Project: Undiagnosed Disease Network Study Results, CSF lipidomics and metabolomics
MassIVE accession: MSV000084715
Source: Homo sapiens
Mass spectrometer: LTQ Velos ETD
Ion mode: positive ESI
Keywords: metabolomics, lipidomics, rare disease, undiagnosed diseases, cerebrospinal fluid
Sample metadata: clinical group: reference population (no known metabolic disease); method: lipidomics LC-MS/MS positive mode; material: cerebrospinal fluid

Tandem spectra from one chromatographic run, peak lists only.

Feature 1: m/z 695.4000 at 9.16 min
- 353.1889 / 5
- 581.2797 / 17
- 637.3436 / 100
- 695.3964 / 47

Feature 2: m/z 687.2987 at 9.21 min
- 147.1176 / 3
- 198.9931 / 26
- 239.0479 / 3
- 245.0950 / 2
- 275.0249 / 2
- 331.0875 / 30
- 332.0911 / 3
- 387.1506 / 76
- 388.1540 / 11
- 519.1125 / 17
- 520.1155 / 3
- 575.1752 / 83
- 576.1785 / 17
- 577.1719 / 3
- 631.2378 / 100
- 632.2421 / 23
- 633.2376 / 3
- 687.3011 / 21

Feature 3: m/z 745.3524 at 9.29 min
- 247.2789 / 7
- 265.3099 / 7
- 283.1378 / 8
- 289.1152 / 20
- 304.1364 / 6
- 311.2661 / 6
- 313.3916 / 10
- 351.2139 / 11
- 353.3361 / 13
- 381.2634 / 6
- 453.4752 / 7
- 489.4205 / 7
- 499.5673 / 10
- 507.3685 / 6
- 533.8755 / 7
- 547.4514 / 8
- 551.6324 / 7
- 589.2636 / 6
- 595.6266 / 12
- 615.3538 / 7
- 627.8314 / 8
- 630.7493 / 11
- 644.4105 / 8
- 645.3791 / 6
- 659.1102 / 8
- 659.8246 / 11
- 661.0876 / 10
- 685.4845 / 44
- 686.1043 / 8
- 687.6295 / 11
- 701.5192 / 17
- 702.4739 / 82
- 709.2358 / 18
- 726.7740 / 23
- 727.6100 / 100
- 728.5683 / 57

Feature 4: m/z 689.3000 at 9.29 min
- 147.1171 / 2
- 198.9926 / 8
- 200.9896 / 17
- 239.0473 / 3
- 245.0946 / 2
- 331.0866 / 6
- 332.0900 / 6
- 333.0840 / 20
- 387.1499 / 13
- 388.1533 / 17
- 389.1471 / 58
- 519.1130 / 2
- 520.1141 / 4
- 521.1087 / 14
- 575.1750 / 6
- 576.1776 / 23
- 577.1718 / 75
- 631.2355 / 4
- 632.2402 / 29
- 633.2351 / 100
- 689.2986 / 23

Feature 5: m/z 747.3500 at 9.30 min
- 369.3305 / 8
- 382.4219 / 9
- 413.3649 / 18
- 427.3358 / 23
- 435.0505 / 9
- 469.3337 / 9
- 530.1964 / 14
- 534.2346 / 9
- 547.4953 / 9
- 548.5136 / 21
- 561.2124 / 10
- 562.3655 / 12
- 567.3931 / 10
- 585.3604 / 8
- 599.1730 / 9
- 613.4396 / 13
- 614.6108 / 14
- 616.8218 / 9
- 617.4661 / 22
- 619.2364 / 20
- 662.1812 / 19
- 663.2507 / 18
- 674.6391 / 10
- 676.0756 / 13
- 680.6802 / 9
- 687.2030 / 63
- 688.2485 / 56
- 689.2228 / 31
- 690.3368 / 11
- 703.4874 / 21
- 711.3338 / 15
- 715.4745 / 12
- 728.7147 / 22
- 729.7340 / 100
- 730.6327 / 52
- 739.2284 / 76

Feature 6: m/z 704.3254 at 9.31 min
- 545.3455 / 3
- 631.2631 / 3
- 644.3791 / 4
- 645.4772 / 2
- 686.6033 / 11
- 687.3160 / 100
- 695.4360 / 3

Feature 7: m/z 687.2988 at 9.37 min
- 147.1171 / 2
- 198.9928 / 22
- 239.0477 / 3
- 275.0244 / 2
- 331.0868 / 27
- 387.1501 / 72
- 519.1115 / 17
- 575.1744 / 85
- 631.2371 / 100
- 687.3001 / 22

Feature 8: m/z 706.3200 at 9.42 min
- 151.0549 / 28
- 184.0742 / 100
- 215.1535 / 28
- 278.1444 / 28
- 301.8135 / 26
- 315.3368 / 29
- 335.3252 / 24
- 352.0165 / 32
- 495.8680 / 31

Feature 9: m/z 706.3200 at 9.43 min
- 237.1321 / 6
- 351.1786 / 7
- 360.3593 / 6
- 479.1467 / 6
- 556.2008 / 8
- 577.3206 / 12
- 585.2641 / 12
- 588.3248 / 7
- 605.2562 / 8
- 618.2891 / 12
- 621.1689 / 38
- 624.2312 / 9
- 625.2455 / 9
- 633.3834 / 18
- 643.2504 / 12
- 644.3427 / 13
- 645.5853 / 9
- 646.3771 / 46
- 647.1823 / 22
- 648.1568 / 13
- 649.4213 / 8
- 650.3399 / 17
- 662.1481 / 12
- 663.2336 / 19
- 663.8830 / 9
- 665.2165 / 6
- 668.2570 / 6
- 670.0991 / 21
- 671.2495 / 23
- 675.9355 / 7
- 676.8459 / 13
- 686.0765 / 7
- 686.8221 / 7
- 687.9515 / 45
- 689.1631 / 100
- 697.6226 / 8

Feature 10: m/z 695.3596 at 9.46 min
- 100.9959 / 6
- 116.8515 / 5
- 118.0900 / 7
- 182.8809 / 6
- 184.0738 / 100
- 185.0773 / 16
- 193.8295 / 6
- 205.1348 / 6
- 281.8960 / 7
- 295.1914 / 6
- 384.0292 / 6
- 457.1944 / 22
- 458.8785 / 6
- 471.2559 / 6
- 603.0446 / 7
- 615.3024 / 8
- 629.5308 / 7
- 637.3067 / 21
- 643.2748 / 6
- 683.2429 / 6

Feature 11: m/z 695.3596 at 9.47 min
- 184.0801 / 59
- 353.2314 / 13
- 364.8767 / 34
- 417.2118 / 10
- 457.1775 / 32
- 467.0211 / 13
- 491.3890 / 10
- 549.2120 / 11
- 563.4468 / 11
- 565.3392 / 20
- 577.2838 / 11
- 591.3236 / 10
- 593.4266 / 9
- 597.4581 / 18
- 607.3413 / 16
- 610.3421 / 15
- 613.3905 / 16
- 619.4635 / 10
- 621.3628 / 21
- 631.4366 / 9
- 633.3484 / 9
- 634.6887 / 16
- 635.4551 / 71
- 637.3029 / 100
- 639.4276 / 20
- 649.2484 / 11
- 651.4398 / 11
- 659.3456 / 16
- 663.5943 / 10
- 665.2536 / 32
- 672.0480 / 14
- 675.1992 / 11
- 676.2972 / 11
- 677.3651 / 64
- 678.4174 / 28
- 682.9478 / 13

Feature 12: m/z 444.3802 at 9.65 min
- 285.2778 / 5
- 331.1129 / 3
- 342.2947 / 100
- 343.1551 / 6
- 384.1219 / 5
- 385.2281 / 3
- 401.0715 / 2
- 409.2390 / 5
- 426.3598 / 7
- 427.2008 / 15

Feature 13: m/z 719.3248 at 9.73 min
- 189.0318 / 10
- 231.0193 / 2
- 241.0634 / 11
- 245.0947 / 21
- 277.0399 / 3
- 363.1135 / 5
- 419.1762 / 100

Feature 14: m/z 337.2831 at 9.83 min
- 109.1105 / 4
- 161.1447 / 4
- 167.0395 / 3
- 169.0025 / 4
- 175.2274 / 3
- 177.1220 / 3
- 179.1069 / 4
- 181.1192 / 3
- 183.0864 / 3
- 191.0658 / 6
- 193.1797 / 5
- 205.1955 / 4
- 207.1187 / 3
- 209.1838 / 4
- 223.1030 / 3
- 225.0245 / 6
- 235.1286 / 4
- 237.2913 / 4
- 239.0649 / 4
- 249.1903 / 14
- 258.9534 / 6
- 261.2458 / 5
- 262.2488 / 40
- 263.2103 / 8
- 273.0602 / 5
- 275.2358 / 4
- 277.0967 / 25
- 279.0904 / 14
- 281.2101 / 4
- 291.0992 / 13
- 295.2244 / 6
- 301.2541 / 11
- 302.3348 / 5
- 305.2881 / 5
- 319.1862 / 100
- 320.2020 / 12

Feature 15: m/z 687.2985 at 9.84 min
- 198.9928 / 20
- 239.0475 / 2
- 331.0869 / 24
- 387.1501 / 66
- 519.1118 / 15
- 575.1744 / 77
- 631.2371 / 100
- 687.3001 / 23

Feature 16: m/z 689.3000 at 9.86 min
- 147.1172 / 2
- 198.9927 / 6
- 200.9896 / 16
- 239.0473 / 2
- 245.0943 / 2
- 331.0870 / 5
- 332.0904 / 5
- 333.0842 / 21
- 387.1501 / 9
- 388.1534 / 14
- 389.1472 / 59
- 520.1136 / 3
- 521.1093 / 13
- 575.1747 / 5
- 576.1776 / 16
- 577.1718 / 76
- 631.2338 / 2
- 632.2404 / 20
- 633.2350 / 100
- 689.2989 / 24

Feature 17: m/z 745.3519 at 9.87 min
- 687.2649 / 100
- 688.2819 / 46
- 728.5573 / 5

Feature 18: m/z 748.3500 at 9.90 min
- 687.4446 / 2
- 688.4559 / 22
- 689.3612 / 100
- 690.3553 / 22
- 739.0253 / 4

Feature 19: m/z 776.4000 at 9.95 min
- 560.5463 / 3
- 633.3629 / 3
- 646.3102 / 3
- 673.3278 / 6
- 687.4564 / 11
- 688.6733 / 15
- 689.3594 / 100
- 690.8914 / 4
- 716.5615 / 5
- 732.2692 / 4
- 738.3234 / 2
- 740.4331 / 2
- 741.5211 / 3
- 759.1411 / 5

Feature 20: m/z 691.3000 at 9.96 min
- 200.9897 / 29
- 201.9932 / 7
- 239.0477 / 2
- 240.0497 / 2
- 245.0941 / 2
- 333.0842 / 21
- 334.0876 / 19
- 335.0905 / 6
- 388.1547 / 3
- 389.1473 / 41
- 390.1506 / 59
- 391.1531 / 20
- 521.1094 / 7
- 522.1125 / 15
- 523.1144 / 7
- 577.1722 / 20
- 578.1750 / 81
- 579.1780 / 48
- 633.2339 / 13
- 634.2382 / 100
- 635.2403 / 79
- 691.3044 / 23

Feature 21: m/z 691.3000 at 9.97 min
- 578.2428 / 4
- 633.5584 / 22
- 634.3548 / 100
- 635.2086 / 42

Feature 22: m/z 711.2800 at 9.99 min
- 710.3541 / 96
- 711.2900 / 100

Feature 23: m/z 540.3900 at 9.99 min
- 104.1071 / 39
- 105.1104 / 12
- 184.0738 / 100
- 185.0773 / 36
- 186.0780 / 24
- 522.3840 / 11
- 540.3950 / 27

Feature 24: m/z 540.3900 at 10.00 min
- 184.0551 / 18
- 185.0463 / 8
- 186.0294 / 4
- 520.3712 / 5
- 521.4131 / 22
- 522.3751 / 100
- 523.3362 / 6

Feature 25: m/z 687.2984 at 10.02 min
- 198.9927 / 20
- 239.0473 / 2
- 331.0868 / 23
- 387.1499 / 65
- 519.1111 / 14
- 575.1742 / 77
- 631.2368 / 100
- 687.2999 / 22

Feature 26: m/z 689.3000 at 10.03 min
- 147.1168 / 2
- 198.9927 / 8
- 200.9896 / 17
- 239.0472 / 3
- 331.0866 / 5
- 332.0901 / 5
- 333.0841 / 20
- 387.1503 / 12
- 388.1535 / 16
- 389.1471 / 61
- 520.1151 / 3
- 521.1091 / 14
- 575.1756 / 5
- 576.1779 / 19
- 577.1718 / 77
- 631.2348 / 3
- 632.2403 / 24
- 633.2352 / 100
- 689.2990 / 25

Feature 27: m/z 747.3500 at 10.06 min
- 411.3101 / 2
- 425.1770 / 2
- 529.2526 / 3
- 531.1320 / 2
- 565.3371 / 2
- 604.7172 / 3
- 619.1882 / 6
- 687.3753 / 24
- 688.3770 / 45
- 689.3260 / 100
- 695.6812 / 2
- 729.5098 / 16
- 730.4636 / 3
- 739.0580 / 5
- 739.6635 / 9

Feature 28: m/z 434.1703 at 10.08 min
- 237.0478 / 25
- 385.0816 / 100
- 415.3932 / 4
- 416.9893 / 38

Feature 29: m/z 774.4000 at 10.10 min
- 243.0601 / 14
- 367.2663 / 8
- 507.4197 / 9
- 518.2324 / 8
- 565.3839 / 15
- 584.3505 / 8
- 600.1192 / 13
- 642.1118 / 12
- 644.6958 / 9
- 662.8751 / 8
- 676.7269 / 9
- 686.5815 / 13
- 687.3765 / 70
- 688.6381 / 13
- 689.2938 / 13
- 690.1385 / 9
- 697.4289 / 15
- 699.2739 / 9
- 700.3309 / 15
- 710.6253 / 8
- 714.2305 / 47
- 715.3118 / 12
- 716.3973 / 19
- 717.2132 / 8
- 718.4868 / 14
- 724.8117 / 8
- 730.2219 / 31
- 731.9888 / 11
- 738.4318 / 17
- 739.4706 / 9
- 742.6132 / 14
- 744.7886 / 17
- 745.7711 / 13
- 754.1303 / 14
- 756.4677 / 58
- 757.6047 / 100

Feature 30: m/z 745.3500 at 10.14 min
- 243.1216 / 3
- 265.2665 / 3
- 269.1357 / 2
- 297.2231 / 3
- 313.3890 / 3
- 357.3861 / 3
- 397.3161 / 3
- 483.2532 / 2
- 499.1535 / 2
- 559.3903 / 2
- 571.4020 / 3
- 587.6569 / 3
- 595.0695 / 4
- 611.2376 / 3
- 613.3787 / 3
- 615.3531 / 4
- 657.4113 / 5
- 659.4069 / 4
- 660.2973 / 5
- 661.0317 / 3
- 663.4910 / 3
- 667.5010 / 2
- 669.4500 / 2
- 683.3440 / 3
- 684.7588 / 8
- 685.4318 / 15
- 686.6915 / 14
- 687.3240 / 74
- 689.2609 / 3
- 701.0837 / 10
- 702.0427 / 4
- 709.1528 / 3
- 710.2796 / 4
- 727.4163 / 100
- 728.5165 / 53
- 730.1437 / 2

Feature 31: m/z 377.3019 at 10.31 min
- 85.0516 / 25
- 92.0867 / 6
- 99.1175 / 12
- 102.1224 / 7
- 123.1232 / 11
- 132.0256 / 19
- 167.1770 / 6
- 175.0602 / 6
- 177.1493 / 6
- 189.0267 / 6
- 191.1128 / 15
- 195.1678 / 55
- 205.1804 / 8
- 228.2219 / 5
- 247.1729 / 13
- 251.1471 / 5
- 261.1542 / 25
- 265.2008 / 6
- 275.0327 / 7
- 279.1820 / 8
- 289.1698 / 10
- 293.0599 / 7
- 298.9661 / 10
- 301.3012 / 9
- 317.0623 / 24
- 318.0777 / 15
- 319.1912 / 24
- 321.1663 / 14
- 331.3627 / 8
- 333.1534 / 13
- 335.2156 / 8
- 341.3199 / 16
- 342.2283 / 11
- 345.4064 / 7
- 359.2314 / 100
- 360.2010 / 26

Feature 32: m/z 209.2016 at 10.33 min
- 99.1246 / 2
- 111.1498 / 2
- 113.0865 / 8
- 121.1013 / 4
- 123.1036 / 4
- 124.1102 / 3
- 125.1571 / 3
- 132.9788 / 2
- 135.1256 / 6
- 137.1792 / 2
- 140.1543 / 2
- 148.9850 / 47
- 151.0989 / 15
- 152.1972 / 20
- 153.1898 / 12
- 163.0945 / 16
- 165.0623 / 5
- 167.0032 / 47
- 167.8206 / 2
- 173.2121 / 11
- 177.1121 / 5
- 181.1867 / 6
- 191.0677 / 100
- 192.1112 / 18

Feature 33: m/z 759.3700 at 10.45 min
- 120.9662 / 17
- 121.0885 / 2
- 138.9748 / 2
- 161.8709 / 3
- 184.0740 / 4
- 219.1748 / 19
- 254.2231 / 3
- 263.1280 / 3
- 268.7628 / 3
- 281.0526 / 6
- 337.1303 / 3
- 370.3168 / 2
- 374.2073 / 14
- 375.2116 / 12
- 385.2783 / 7
- 386.2791 / 8
- 387.1502 / 12
- 407.2575 / 8
- 408.2612 / 13
- 426.1616 / 3
- 505.2352 / 14
- 506.2378 / 23
- 541.2958 / 7
- 561.1578 / 4
- 579.2061 / 10
- 589.1927 / 7
- 617.2214 / 9
- 635.2677 / 7
- 645.2522 / 68
- 646.2643 / 4
- 673.2886 / 8
- 701.3148 / 100
- 702.3176 / 12
- 759.3618 / 19

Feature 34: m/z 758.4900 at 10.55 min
- 219.2281 / 4
- 281.1495 / 4
- 295.1910 / 2
- 374.1174 / 26
- 429.1198 / 8
- 439.2705 / 5
- 440.0937 / 3
- 487.5551 / 2
- 503.0855 / 5
- 505.2305 / 100
- 539.2795 / 3
- 553.6316 / 2
- 627.6480 / 2
- 657.3094 / 3
- 660.5314 / 2
- 661.9800 / 3
- 670.3419 / 3
- 671.3373 / 2
- 673.1252 / 7
- 674.4362 / 2
- 681.7703 / 2
- 684.5101 / 3
- 695.0536 / 4
- 698.0541 / 11
- 698.9154 / 22
- 699.9940 / 44
- 701.1333 / 24
- 701.9099 / 4
- 702.6000 / 6
- 703.4554 / 2
- 713.5589 / 2
- 714.7427 / 2
- 715.7888 / 4
- 723.5233 / 5
- 740.6286 / 14
- 741.7121 / 12

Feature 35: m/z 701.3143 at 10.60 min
- 184.0741 / 2
- 198.9927 / 20
- 239.0477 / 2
- 309.2102 / 7
- 311.2972 / 2
- 331.0869 / 20
- 387.1499 / 67
- 505.0951 / 14
- 533.1266 / 7
- 561.1584 / 76
- 589.1900 / 53
- 617.2205 / 52
- 645.2524 / 100
- 673.2836 / 9
- 701.3127 / 28

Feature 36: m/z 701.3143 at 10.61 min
- 387.1402 / 3
- 589.1808 / 4
- 645.2213 / 100
- 673.2291 / 2
- 683.5422 / 7
- 684.5177 / 3

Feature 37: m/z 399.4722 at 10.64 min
- 115.0922 / 2
- 199.0977 / 5
- 255.2322 / 2
- 267.1477 / 2
- 299.1597 / 35
- 311.2563 / 11
- 339.4072 / 2
- 353.2691 / 3
- 358.4353 / 100
- 376.3987 / 10
- 381.1956 / 11
- 382.2453 / 4

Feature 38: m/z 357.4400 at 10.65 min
- 356.4345 / 12
- 357.1466 / 1
- 357.4402 / 100

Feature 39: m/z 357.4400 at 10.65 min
- 155.1674 / 6
- 169.2091 / 7
- 183.1691 / 18
- 184.2071 / 10
- 195.0950 / 9
- 197.1310 / 17
- 207.2266 / 6
- 211.2408 / 14
- 213.2737 / 14
- 215.2719 / 10
- 225.1796 / 22
- 229.1101 / 12
- 237.1900 / 24
- 239.1066 / 5
- 243.2507 / 7
- 248.2013 / 8
- 251.1133 / 26
- 255.1271 / 17
- 257.1250 / 7
- 269.1438 / 42
- 283.2192 / 38
- 296.9277 / 42
- 298.3598 / 8
- 299.2648 / 20
- 311.2620 / 14
- 312.0936 / 10
- 313.1960 / 14
- 315.1819 / 10
- 321.1698 / 18
- 325.3908 / 15
- 328.0971 / 8
- 329.2539 / 8
- 339.3167 / 100
- 354.4267 / 37

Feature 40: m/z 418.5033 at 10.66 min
- 98.9753 / 5
- 117.0770 / 3
- 357.4411 / 8
- 358.3358 / 2
- 358.3558 / 3
- 375.4507 / 2
- 376.4565 / 100
- 377.4599 / 27
